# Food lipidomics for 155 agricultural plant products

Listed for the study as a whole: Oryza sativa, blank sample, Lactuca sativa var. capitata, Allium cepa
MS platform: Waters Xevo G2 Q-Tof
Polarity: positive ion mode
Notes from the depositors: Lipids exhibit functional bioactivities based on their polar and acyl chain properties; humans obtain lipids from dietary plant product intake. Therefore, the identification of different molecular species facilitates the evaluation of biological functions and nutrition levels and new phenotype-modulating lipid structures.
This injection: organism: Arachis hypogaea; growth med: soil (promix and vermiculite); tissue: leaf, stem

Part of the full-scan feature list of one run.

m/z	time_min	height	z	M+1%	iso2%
872.572	7.28	2.0e3	-	-	-
980.272	7.28	8.6e2	-	-	-
581.468	7.28	5.9e2	-	-	-
125.108	7.28	4.0e2	-	-	-
710.659	7.28	3.5e2	-	-	-
663.626	7.28	1.1e3	-	-	-
699.673	7.28	1.1e3	-	-	-
862.618	7.28	6.1e2	1	70	-
171.148	7.28	6.0e2	-	-	-
631.562	7.28	6.0e2	1	63	-
596.474	7.28	5.6e2	-	-	-
427.376	7.28	5.0e2	-	-	-
111.089	7.28	5.0e2	-	-	-
728.689	7.28	4.9e2	-	-	-
545.495	7.28	4.5e2	-	-	-
596.485	7.29	8.8e2	-	-	-
982.278	7.29	8.3e2	-	-	-
701.651	7.29	7.7e2	-	-	-
759.568	7.29	7.5e2	-	-	-
726.647	7.29	5.6e2	-	-	-
718.526	7.29	5.6e2	-	-	-
425.376	7.29	5.5e2	-	-	-
700.644	7.29	5.0e2	-	-	-
813.642	7.29	4.4e2	-	-	-
652.408	7.29	4.2e2	-	-	-
980.312	7.29	4.1e2	-	-	-
872.703	7.29	4.0e2	-	-	-
840.708	7.29	1.7e3	1	36	28
575.486	7.29	6.1e2	-	-	-
752.676	7.29	5.0e2	-	-	-
915.779	7.29	4.0e2	-	-	-
981.285	7.30	8.3e2	-	-	-
621.605	7.30	5.3e2	-	-	-
183.149	7.30	5.1e2	-	-	-
552.420	7.30	5.1e2	-	-	-
984.272	7.30	4.4e2	-	-	-
899.721	7.30	6.2e2	-	-	-
664.629	7.30	6.0e2	-	-	-
915.531	7.30	4.0e2	-	-	-
914.779	7.30	3.6e2	-	-	-
